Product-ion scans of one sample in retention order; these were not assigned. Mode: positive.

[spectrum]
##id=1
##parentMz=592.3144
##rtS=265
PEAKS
89.058 = 9
116.074 = 20
120.077 = 13
155.082 = 9
165.112 = 10
178.037 = 9
195.120 = 13
209.107 = 9
229.146 = 20
230.025 = 9
245.109 = 100
246.115 = 27
248.126 = 16
277.113 = 11
309.144 = 9
314.184 = 9
329.205 = 12
342.189 = 17
366.180 = 11
410.188 = 15
422.247 = 9
536.339 = 9

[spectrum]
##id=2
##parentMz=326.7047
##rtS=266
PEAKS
111.071 = 31
112.064 = 28
112.078 = 40
169.138 = 85
175.117 = 28
181.105 = 24
183.147 = 28
185.158 = 100
213.163 = 91
214.154 = 21
244.086 = 31
244.132 = 97
245.128 = 26
267.253 = 19
285.250 = 21
285.279 = 23
286.279 = 21
295.219 = 21
298.168 = 18
310.106 = 25
310.150 = 28
325.113 = 22

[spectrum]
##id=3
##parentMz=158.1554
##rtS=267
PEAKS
121.100 = 12
158.155 = 100

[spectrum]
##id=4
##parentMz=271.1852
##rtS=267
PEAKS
189.125 = 42
211.148 = 100
253.082 = 29
253.097 = 29
254.239 = 28
255.152 = 23

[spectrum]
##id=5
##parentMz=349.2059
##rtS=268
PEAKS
149.144 = 7
155.183 = 11
189.055 = 7
203.055 = 21
221.086 = 24
226.107 = 17
229.054 = 15
229.155 = 100
230.123 = 23
231.134 = 98
236.140 = 12
239.113 = 15
241.074 = 21
247.050 = 17
250.224 = 24
259.070 = 13
259.127 = 28
278.163 = 19
279.117 = 19
301.179 = 22
308.889 = 26
342.112 = 15

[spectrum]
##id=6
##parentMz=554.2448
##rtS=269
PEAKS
116.069 = 19
168.066 = 6
185.069 = 7
200.140 = 6
227.105 = 8
229.160 = 16
230.115 = 24
236.142 = 8
245.124 = 12
264.111 = 43
265.122 = 9
292.062 = 9
292.107 = 100
293.117 = 32
308.147 = 9
325.187 = 7
326.170 = 11
326.203 = 17
360.192 = 16
365.219 = 7
552.271 = 7
554.247 = 8

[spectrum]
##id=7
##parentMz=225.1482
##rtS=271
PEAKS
164.110 = 7
165.059 = 5
165.092 = 9
177.094 = 6
185.136 = 7
225.149 = 100

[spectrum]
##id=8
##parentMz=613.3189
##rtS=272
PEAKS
86.098 = 29
120.082 = 53
204.135 = 37
226.111 = 17
229.156 = 26
230.107 = 17
233.168 = 20
243.147 = 39
263.096 = 28
279.121 = 37
301.149 = 20
307.112 = 44
318.174 = 38
324.126 = 15
339.161 = 22
376.186 = 46
392.205 = 27
420.191 = 100
421.201 = 27
431.263 = 18
567.263 = 43
568.273 = 17

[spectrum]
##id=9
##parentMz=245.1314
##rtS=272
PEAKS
93.046 = 26
170.160 = 24
197.118 = 13
209.086 = 4
209.157 = 6
209.229 = 8
209.266 = 6
232.959 = 24
245.129 = 100

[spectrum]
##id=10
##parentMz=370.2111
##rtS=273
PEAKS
86.097 = 6
120.074 = 5
132.104 = 9
147.071 = 4
183.153 = 17
188.046 = 7
206.056 = 16
211.144 = 15
229.155 = 100
235.185 = 4
273.085 = 6
273.136 = 44
274.141 = 9
301.128 = 19
302.134 = 8

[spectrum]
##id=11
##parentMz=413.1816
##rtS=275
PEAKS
105.068 = 29
166.077 = 21
167.046 = 23
167.062 = 43
168.068 = 22
185.069 = 34
197.128 = 30
211.031 = 20
211.154 = 18
212.082 = 42
213.136 = 20
227.099 = 25
229.148 = 27
231.148 = 22
265.171 = 17
280.144 = 100
281.155 = 31
308.137 = 58
310.159 = 25
372.070 = 22
373.024 = 21
413.181 = 22

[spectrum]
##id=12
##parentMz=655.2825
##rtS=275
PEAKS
116.075 = 11
201.134 = 4
229.157 = 12
244.125 = 18
245.119 = 4
310.205 = 5
329.166 = 9
396.180 = 5
464.223 = 5
477.232 = 5
478.236 = 6
520.238 = 4
522.209 = 11
523.214 = 9
537.251 = 13
556.279 = 5
559.974 = 5
596.225 = 5
596.261 = 10
599.258 = 4
652.405 = 8
655.273 = 100

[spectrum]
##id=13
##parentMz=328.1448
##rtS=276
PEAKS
185.169 = 74
186.171 = 38
188.086 = 30
200.086 = 22
219.063 = 21
233.109 = 21
238.109 = 54
239.115 = 29
242.106 = 24
244.134 = 28
245.126 = 22
258.162 = 19
268.113 = 26
282.172 = 30
287.124 = 21
297.122 = 29
298.135 = 59
304.107 = 20
310.226 = 26
322.088 = 28
326.005 = 22
328.140 = 100

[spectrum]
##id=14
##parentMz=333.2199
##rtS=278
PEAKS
115.089 = 13
116.070 = 12
118.089 = 14
120.078 = 14
165.054 = 12
175.092 = 14
179.933 = 14
182.081 = 32
184.110 = 16
201.121 = 11
207.064 = 12
212.094 = 12
229.150 = 18
234.029 = 38
234.152 = 100
235.035 = 17
258.062 = 14
261.161 = 15
269.068 = 15
287.081 = 13
311.175 = 21
331.209 = 19

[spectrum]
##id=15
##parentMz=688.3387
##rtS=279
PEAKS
183.149 = 28
184.146 = 10
195.147 = 10
199.071 = 9
203.069 = 10
211.139 = 41
212.158 = 9
229.156 = 21
240.075 = 28
268.071 = 24
282.105 = 10
326.210 = 86
327.218 = 14
335.150 = 100
336.154 = 24
344.113 = 14
363.144 = 45
390.066 = 10
455.293 = 10
460.208 = 28
573.286 = 52
574.285 = 18

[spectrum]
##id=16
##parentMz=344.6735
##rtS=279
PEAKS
86.099 = 15
116.072 = 100
117.072 = 6
118.092 = 9
147.119 = 8
160.101 = 7
198.993 = 7
199.170 = 9
222.069 = 10
240.068 = 10
241.084 = 8
241.206 = 7
251.152 = 7
255.728 = 7
268.008 = 10
268.094 = 7
268.160 = 8
296.979 = 7
308.193 = 11
335.147 = 70
336.150 = 18
342.247 = 9

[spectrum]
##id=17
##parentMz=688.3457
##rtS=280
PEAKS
101.023 = 27
143.113 = 24
168.972 = 19
183.148 = 100
211.123 = 25
224.097 = 22
228.172 = 22
229.130 = 49
240.079 = 30
258.124 = 21
280.154 = 25
298.173 = 25
307.166 = 22
326.218 = 68
335.150 = 90
363.143 = 93
423.214 = 20
444.268 = 20
472.256 = 23
573.266 = 53
584.315 = 22
688.351 = 30

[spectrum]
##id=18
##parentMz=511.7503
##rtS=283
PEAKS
118.089 = 21
126.086 = 24
171.147 = 24
172.148 = 28
174.104 = 26
175.091 = 21
189.122 = 26
200.092 = 25
201.165 = 20
209.092 = 21
227.101 = 21
244.125 = 20
245.112 = 100
261.148 = 21
271.022 = 29
300.194 = 24
338.115 = 27
359.210 = 22
396.195 = 29
456.266 = 30
472.288 = 25
481.108 = 25

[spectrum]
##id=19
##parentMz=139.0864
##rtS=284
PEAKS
98.982 = 2
120.044 = 13
121.073 = 11
122.061 = 7
139.089 = 100

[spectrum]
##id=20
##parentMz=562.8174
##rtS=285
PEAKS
118.090 = 49
177.100 = 18
199.109 = 54
227.106 = 14
229.123 = 28
242.013 = 19
245.109 = 57
265.154 = 21
295.170 = 27
297.204 = 17
336.184 = 16
344.181 = 100
352.237 = 15
365.235 = 15
455.255 = 16
456.220 = 14
456.251 = 14
471.131 = 14
472.243 = 16
516.268 = 20
539.273 = 24
539.307 = 18

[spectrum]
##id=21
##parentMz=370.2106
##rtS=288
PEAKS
183.146 = 16
188.046 = 10
206.054 = 11
206.077 = 4
211.146 = 14
229.153 = 100
230.161 = 5
231.127 = 14
259.122 = 6
273.134 = 44
301.132 = 32
302.134 = 6

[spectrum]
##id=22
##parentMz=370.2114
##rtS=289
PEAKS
86.092 = 8
132.104 = 8
183.150 = 12
206.057 = 12
229.156 = 100
230.157 = 21
273.137 = 30
274.129 = 6
301.132 = 23
302.131 = 5

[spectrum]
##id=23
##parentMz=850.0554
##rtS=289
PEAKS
201.129 = 9
215.945 = 10
229.154 = 6
244.083 = 9
245.106 = 9
279.139 = 10
326.170 = 7
327.160 = 11
339.922 = 8
341.136 = 7
392.207 = 7
394.896 = 7
440.214 = 11
472.944 = 10
543.947 = 8
563.984 = 9
656.011 = 7
675.981 = 8
807.916 = 19
808.007 = 100
808.983 = 17
809.021 = 19

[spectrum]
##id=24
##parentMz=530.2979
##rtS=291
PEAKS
86.093 = 20
129.102 = 27
143.111 = 17
147.112 = 17
173.132 = 45
187.145 = 100
191.081 = 18
201.120 = 21
215.137 = 53
228.166 = 17
229.133 = 19
229.152 = 34
258.143 = 18
270.147 = 27
275.206 = 25
283.163 = 21
290.990 = 21
307.171 = 22
426.113 = 17
442.184 = 17
459.241 = 20
530.295 = 58

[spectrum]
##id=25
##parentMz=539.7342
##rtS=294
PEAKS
84.044 = 56
120.073 = 66
121.064 = 51
133.059 = 56
183.135 = 57
200.140 = 45
215.143 = 100
228.131 = 48
230.116 = 96
243.040 = 46
250.170 = 62
256.072 = 58
268.065 = 46
291.060 = 50
316.190 = 48
342.175 = 53
345.056 = 46
376.196 = 50
379.153 = 47
451.486 = 60
494.198 = 58
538.221 = 46

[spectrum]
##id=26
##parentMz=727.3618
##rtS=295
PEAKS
183.111 = 17
183.143 = 19
184.154 = 12
211.145 = 19
226.157 = 9
229.158 = 15
261.079 = 27
279.092 = 19
289.065 = 11
297.100 = 9
307.083 = 48
308.092 = 11
309.118 = 11
326.208 = 100
327.208 = 18
374.159 = 72
375.165 = 18
402.161 = 44
403.174 = 11
499.212 = 17
612.295 = 48
613.303 = 9

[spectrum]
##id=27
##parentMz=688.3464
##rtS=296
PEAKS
183.149 = 29
211.144 = 48
212.149 = 4
229.151 = 9
250.060 = 30
268.074 = 76
269.071 = 11
326.209 = 100
327.212 = 14
335.092 = 7
335.152 = 64
336.105 = 6
336.155 = 21
363.085 = 7
363.147 = 38
364.148 = 12
365.147 = 7
460.202 = 18
461.201 = 4
573.279 = 41
574.280 = 13
688.343 = 23

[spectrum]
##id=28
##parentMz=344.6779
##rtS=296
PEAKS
86.094 = 5
116.070 = 100
166.119 = 4
183.111 = 4
221.047 = 4
240.066 = 4
250.050 = 9
251.095 = 5
268.073 = 31
335.152 = 62
336.157 = 20

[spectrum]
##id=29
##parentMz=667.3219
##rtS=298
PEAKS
186.072 = 6
213.044 = 7
216.137 = 6
238.060 = 7
251.893 = 6
252.142 = 5
257.065 = 6
263.789 = 5
264.114 = 63
271.109 = 7
292.109 = 100
293.109 = 20
351.029 = 8
354.176 = 8
360.197 = 6
371.032 = 6
391.242 = 7
395.095 = 6
396.179 = 7
448.078 = 6
525.274 = 7
582.801 = 6

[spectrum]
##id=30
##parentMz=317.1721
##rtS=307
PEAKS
129.107 = 71
188.070 = 29
225.816 = 33
234.085 = 36
240.187 = 25
258.103 = 67
261.128 = 100
274.137 = 71
298.262 = 50
300.252 = 30

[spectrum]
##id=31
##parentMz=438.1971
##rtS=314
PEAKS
101.061 = 17
181.082 = 23
183.104 = 22
211.139 = 26
229.144 = 15
231.113 = 20
238.083 = 12
262.128 = 7
265.042 = 15
270.113 = 16
277.195 = 5
282.947 = 15
293.051 = 13
295.809 = 8
305.070 = 6
374.157 = 19
418.242 = 17
438.196 = 100

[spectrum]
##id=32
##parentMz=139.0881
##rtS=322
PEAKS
92.055 = 13
97.063 = 13
109.074 = 7
121.080 = 24
139.087 = 100

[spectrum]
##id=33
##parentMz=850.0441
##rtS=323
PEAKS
184.079 = 6
209.110 = 6
232.920 = 7
245.933 = 7
279.084 = 8
302.092 = 8
319.950 = 9
334.696 = 7
337.934 = 7
370.188 = 7
411.953 = 7
475.236 = 7
523.953 = 7
676.011 = 12
676.976 = 8
680.291 = 9
696.964 = 7
783.982 = 7
808.006 = 100
808.941 = 7
809.009 = 20
850.052 = 20

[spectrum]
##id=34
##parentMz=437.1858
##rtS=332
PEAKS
144.090 = 39
213.124 = 75
227.965 = 34
239.063 = 68
246.963 = 76
303.131 = 86
309.942 = 71
317.891 = 53
321.903 = 66
340.873 = 90
368.166 = 71
395.115 = 32
420.156 = 100
424.747 = 32
426.925 = 24

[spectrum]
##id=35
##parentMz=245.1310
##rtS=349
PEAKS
96.092 = 69
147.119 = 97
161.058 = 56
166.046 = 100
183.981 = 79
185.125 = 62

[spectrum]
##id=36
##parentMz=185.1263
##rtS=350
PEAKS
167.141 = 86
175.078 = 61
179.000 = 100
179.996 = 47

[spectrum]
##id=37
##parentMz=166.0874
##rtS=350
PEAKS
125.966 = 20
143.993 = 24
166.090 = 100

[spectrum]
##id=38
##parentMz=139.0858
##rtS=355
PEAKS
96.063 = 22
110.075 = 100
120.046 = 92

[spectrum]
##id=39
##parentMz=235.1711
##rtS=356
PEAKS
120.076 = 100
179.100 = 35
179.111 = 44
232.108 = 28

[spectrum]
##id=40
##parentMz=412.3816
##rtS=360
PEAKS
129.094 = 15
129.107 = 24
136.061 = 10
164.939 = 13
173.097 = 15
217.160 = 14
231.170 = 11
253.074 = 21
255.230 = 25
256.215 = 9
256.241 = 8
272.246 = 41
278.062 = 10
299.242 = 12
299.264 = 18
312.294 = 43
313.301 = 16
331.238 = 9
352.793 = 15
388.070 = 14
397.167 = 11
412.383 = 100

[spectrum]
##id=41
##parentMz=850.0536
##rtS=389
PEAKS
183.111 = 19
187.076 = 15
215.143 = 18
228.915 = 14
238.960 = 14
259.966 = 16
270.060 = 13
296.198 = 15
299.901 = 17
302.120 = 21
386.299 = 18
391.147 = 16
451.942 = 16
457.031 = 16
459.225 = 12
587.246 = 12
676.002 = 19
807.897 = 23
808.002 = 100
808.983 = 33
837.043 = 15
850.048 = 43

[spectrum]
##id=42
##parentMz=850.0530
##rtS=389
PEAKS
175.988 = 8
200.130 = 7
209.060 = 9
209.077 = 9
227.920 = 9
231.080 = 11
286.145 = 12
339.018 = 8
417.167 = 10
441.321 = 8
487.200 = 9
523.976 = 10
550.201 = 8
551.505 = 19
552.522 = 7
675.939 = 14
675.986 = 12
807.995 = 100
809.027 = 17
811.010 = 8
811.998 = 11
850.052 = 24

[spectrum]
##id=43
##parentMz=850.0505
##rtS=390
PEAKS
200.066 = 16
245.946 = 15
273.182 = 15
283.028 = 15
300.150 = 18
312.097 = 16
319.932 = 18
328.181 = 16
348.979 = 15
359.943 = 14
373.179 = 16
427.235 = 17
468.348 = 13
477.047 = 16
551.504 = 26
793.111 = 14
807.882 = 17
808.015 = 100
808.931 = 22
808.980 = 14
809.033 = 20
850.041 = 81

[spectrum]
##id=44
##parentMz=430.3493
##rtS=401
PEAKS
164.074 = 10
197.191 = 11
228.109 = 10
266.128 = 13
266.296 = 11
284.084 = 10
284.110 = 10
301.115 = 8
308.185 = 6
309.188 = 9
311.292 = 30
341.298 = 54
342.293 = 8
367.384 = 8
369.255 = 9
369.300 = 19
370.299 = 16
393.154 = 8
395.347 = 7
412.333 = 15
414.255 = 9
430.350 = 100

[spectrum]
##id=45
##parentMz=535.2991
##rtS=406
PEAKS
129.101 = 24
147.116 = 27
176.993 = 24
194.976 = 20
195.006 = 23
199.107 = 24
213.160 = 21
240.171 = 19
258.105 = 19
267.274 = 18
269.057 = 17
294.832 = 19
300.163 = 18
341.188 = 19
399.259 = 30
411.201 = 15
423.280 = 25
443.240 = 17
460.232 = 15
514.311 = 17
533.309 = 17
535.300 = 100

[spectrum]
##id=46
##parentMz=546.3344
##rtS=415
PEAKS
169.104 = 6
229.152 = 6
263.049 = 34
264.048 = 8
270.154 = 7
313.281 = 4
314.147 = 7
319.112 = 47
375.114 = 6
375.173 = 100
376.174 = 13
431.120 = 5
431.230 = 32
432.239 = 6
460.054 = 6
487.171 = 4
487.299 = 72
488.301 = 25
488.345 = 8
489.301 = 7

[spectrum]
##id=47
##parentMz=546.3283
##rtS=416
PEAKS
248.091 = 6
263.028 = 12
263.055 = 27
279.099 = 7
319.118 = 18
320.112 = 7
327.219 = 7
337.095 = 8
361.012 = 11
370.325 = 9
375.171 = 60
376.182 = 22
378.177 = 11
431.223 = 17
432.096 = 7
432.236 = 10
487.241 = 18
487.296 = 100
488.297 = 27
489.306 = 12
505.302 = 6
544.522 = 9

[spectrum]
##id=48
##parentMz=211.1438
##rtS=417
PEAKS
98.058 = 2
132.161 = 2
169.066 = 4
183.148 = 13
184.154 = 5
209.131 = 3
211.147 = 100

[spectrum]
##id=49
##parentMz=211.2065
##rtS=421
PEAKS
83.085 = 30
85.105 = 52
86.097 = 100
95.087 = 41
97.061 = 47
97.101 = 41
99.110 = 47
109.105 = 99
157.103 = 56
169.094 = 38
183.138 = 49
193.197 = 45
211.205 = 40

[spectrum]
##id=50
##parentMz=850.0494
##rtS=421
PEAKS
224.141 = 20
249.916 = 23
250.907 = 21
262.155 = 20
284.155 = 27
296.191 = 20
297.124 = 19
328.995 = 21
369.303 = 22
373.181 = 26
431.950 = 36
470.829 = 22
495.961 = 21
530.203 = 23
563.986 = 42
675.972 = 33
678.003 = 22
722.261 = 33
791.007 = 24
807.987 = 100
809.036 = 20
850.047 = 80

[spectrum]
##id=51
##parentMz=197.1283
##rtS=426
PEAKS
169.136 = 13
172.203 = 1
181.099 = 9
197.131 = 100

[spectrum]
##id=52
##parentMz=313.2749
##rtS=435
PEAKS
277.216 = 14
313.273 = 100

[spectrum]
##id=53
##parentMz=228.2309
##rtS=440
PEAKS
98.102 = 8
123.080 = 8
182.155 = 8
210.216 = 8
211.108 = 6
228.227 = 100

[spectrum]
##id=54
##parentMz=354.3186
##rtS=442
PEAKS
117.075 = 22
193.189 = 18
295.228 = 27
313.291 = 26
314.300 = 27
321.769 = 8
325.041 = 19
329.285 = 16
331.264 = 19
331.311 = 100
332.299 = 63
333.085 = 7
335.274 = 13
336.305 = 17
349.292 = 21
352.220 = 12
354.314 = 84

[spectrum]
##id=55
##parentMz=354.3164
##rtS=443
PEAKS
111.045 = 11
117.053 = 11
118.067 = 23
131.083 = 13
167.179 = 4
207.115 = 17
225.215 = 20
229.202 = 8
267.265 = 17
306.134 = 11
313.126 = 11
313.282 = 7
319.285 = 13
331.248 = 15
331.301 = 55
331.909 = 16
332.303 = 33
336.299 = 13
338.870 = 10
349.308 = 37
349.800 = 7
354.318 = 100

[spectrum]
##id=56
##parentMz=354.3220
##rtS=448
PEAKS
133.082 = 48
171.060 = 28
230.149 = 18
295.156 = 47
313.302 = 52
331.261 = 33
331.302 = 100
332.231 = 30
332.296 = 25
333.314 = 48

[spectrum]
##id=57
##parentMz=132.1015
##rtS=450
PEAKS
86.094 = 12
132.101 = 100

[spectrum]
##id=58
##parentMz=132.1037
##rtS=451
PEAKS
86.094 = 100
132.102 = 98

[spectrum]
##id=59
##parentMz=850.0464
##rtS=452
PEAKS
212.887 = 18
245.953 = 11
248.910 = 9
249.937 = 13
345.289 = 13
352.198 = 8
359.790 = 11
360.873 = 10
388.967 = 13
457.665 = 10
542.342 = 9
543.956 = 9
552.516 = 12
665.638 = 9
675.971 = 15
695.967 = 9
696.002 = 15
807.743 = 10
807.876 = 15
808.005 = 100
813.188 = 9
850.036 = 63

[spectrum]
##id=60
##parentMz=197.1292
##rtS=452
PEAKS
141.135 = 11
197.131 = 100

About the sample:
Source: Staphylococcus epidermidis
MS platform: maXis
Sample: extract: methanol; material: bacterial culture supernatant extract; setting: healthy human skin isolate; medium: Tryptic Soy Broth
Data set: Staphylococcus healthy skin isolates
